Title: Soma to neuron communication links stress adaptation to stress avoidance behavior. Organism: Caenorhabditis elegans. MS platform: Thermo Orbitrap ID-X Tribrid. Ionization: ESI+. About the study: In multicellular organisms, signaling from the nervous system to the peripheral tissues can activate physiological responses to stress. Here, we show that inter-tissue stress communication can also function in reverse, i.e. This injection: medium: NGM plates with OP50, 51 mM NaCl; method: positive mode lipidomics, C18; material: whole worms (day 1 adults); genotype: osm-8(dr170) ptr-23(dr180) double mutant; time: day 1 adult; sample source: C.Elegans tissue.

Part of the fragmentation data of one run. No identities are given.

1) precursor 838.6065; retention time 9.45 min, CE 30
184.073 100
185.078 9
227.938 8
241.803 8

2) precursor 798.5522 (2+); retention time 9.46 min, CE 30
184.073 100
185.075 8
297.110 6
342.851 6
342.919 6
417.521 6
438.153 6
524.318 8
553.792 7
607.473 8
645.488 15
646.484 7
790.551 9
828.557 8
845.859 7
1522.580 7

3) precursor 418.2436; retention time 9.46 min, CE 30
55.875 100
58.804 84
60.159 78
64.032 83
76.983 79
127.738 84
359.262 84
397.541 84

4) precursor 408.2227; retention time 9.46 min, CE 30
58.961 46
67.054 51
69.070 50
76.047 39
81.069 87
83.085 88
95.085 54
97.102 45
109.101 100
405.186 41

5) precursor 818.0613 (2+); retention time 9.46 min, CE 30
184.043 2
184.073 100
185.077 3
504.346 2
524.311 4
594.502 1
634.490 4
645.485 10
646.492 3
759.431 2
769.477 4
770.482 2
806.574 2
828.554 5
829.557 2
1025.438 1
1599.418 1

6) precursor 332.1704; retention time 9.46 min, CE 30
62.891 86
66.967 100
101.060 90
136.161 75
313.981 78

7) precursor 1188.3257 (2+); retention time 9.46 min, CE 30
177.836 16
184.073 100
279.799 18
360.312 17
2048.553 20

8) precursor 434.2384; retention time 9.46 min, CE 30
162.499 96
189.402 100
246.159 91
250.714 97
279.283 97

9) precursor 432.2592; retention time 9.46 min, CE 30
52.826 86
69.487 94
88.113 98
100.591 84
195.479 100

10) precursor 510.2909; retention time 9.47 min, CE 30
103.989 78
191.904 90
249.853 100
394.898 93

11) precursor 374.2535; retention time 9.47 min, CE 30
52.248 94
56.723 100
261.476 89
327.131 100

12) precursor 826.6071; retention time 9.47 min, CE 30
184.073 100
199.932 5
473.037 4
497.089 5
524.314 9
663.592 5
768.538 5

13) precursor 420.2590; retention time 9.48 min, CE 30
82.985 93
133.143 90
162.859 97
210.242 100
247.949 89
333.113 98
373.955 95

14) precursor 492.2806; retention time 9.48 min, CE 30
56.075 99
56.592 85
76.268 76
79.147 97
147.977 100
287.206 83

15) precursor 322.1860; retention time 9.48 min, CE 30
81.501 100
102.680 96

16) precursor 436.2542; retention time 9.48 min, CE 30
58.718 80
70.726 83
85.523 78
180.673 87
209.338 80
245.669 83
258.751 94
317.851 86
363.815 100
382.537 80

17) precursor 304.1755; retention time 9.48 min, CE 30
74.627 83
75.194 80
77.110 100
90.669 94
93.874 87
130.023 86
138.556 87
140.634 76

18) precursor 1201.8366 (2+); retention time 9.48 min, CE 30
184.073 100
184.258 11
198.093 11
346.053 9
387.570 10
524.317 15
599.790 9
645.477 24
672.122 10
806.574 15
828.547 16
1757.954 12

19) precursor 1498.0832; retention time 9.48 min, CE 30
184.073 100
456.962 7
563.971 8

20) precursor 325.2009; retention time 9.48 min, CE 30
86.774 88
88.064 86
102.332 95
206.989 91
239.340 100

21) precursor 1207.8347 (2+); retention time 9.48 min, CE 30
184.073 100
184.108 8
524.307 12
619.455 10
645.488 20
769.479 9
802.544 9
828.553 14

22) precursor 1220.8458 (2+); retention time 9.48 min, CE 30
184.073 100
198.089 4
352.531 3
504.348 8
524.308 14
623.505 2
624.516 5
645.488 25
646.491 9
665.976 2
769.472 18
770.488 6
806.567 14
807.582 5
828.552 26
829.560 11
830.547 3
2147.955 3

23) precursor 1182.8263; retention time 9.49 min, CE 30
151.118 41
184.074 100
351.282 38
480.346 39
996.452 53

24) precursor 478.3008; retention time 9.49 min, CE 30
60.900 80
74.052 72
88.112 100
127.833 94
204.878 78
271.823 88

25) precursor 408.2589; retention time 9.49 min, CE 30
95.086 99
141.829 90
357.209 100
393.756 91

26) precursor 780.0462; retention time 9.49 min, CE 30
86.096 3
124.999 1
184.073 100

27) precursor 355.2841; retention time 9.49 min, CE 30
57.874 98
59.186 100
60.071 93
72.481 92
75.619 89
100.753 84
100.778 83
100.902 81
146.746 94
147.226 85
297.355 87

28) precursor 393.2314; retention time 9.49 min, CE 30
53.326 70
149.025 100
244.934 75
258.452 61
289.056 71

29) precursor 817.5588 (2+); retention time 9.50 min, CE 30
184.073 100
185.077 15

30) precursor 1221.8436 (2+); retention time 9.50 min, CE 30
184.073 100
185.077 8
188.392 4
220.892 4
504.345 9
524.313 13
525.319 5
645.481 21
646.485 21
647.490 5
769.483 11
770.483 13
806.575 7
807.576 8
828.551 18
829.559 14
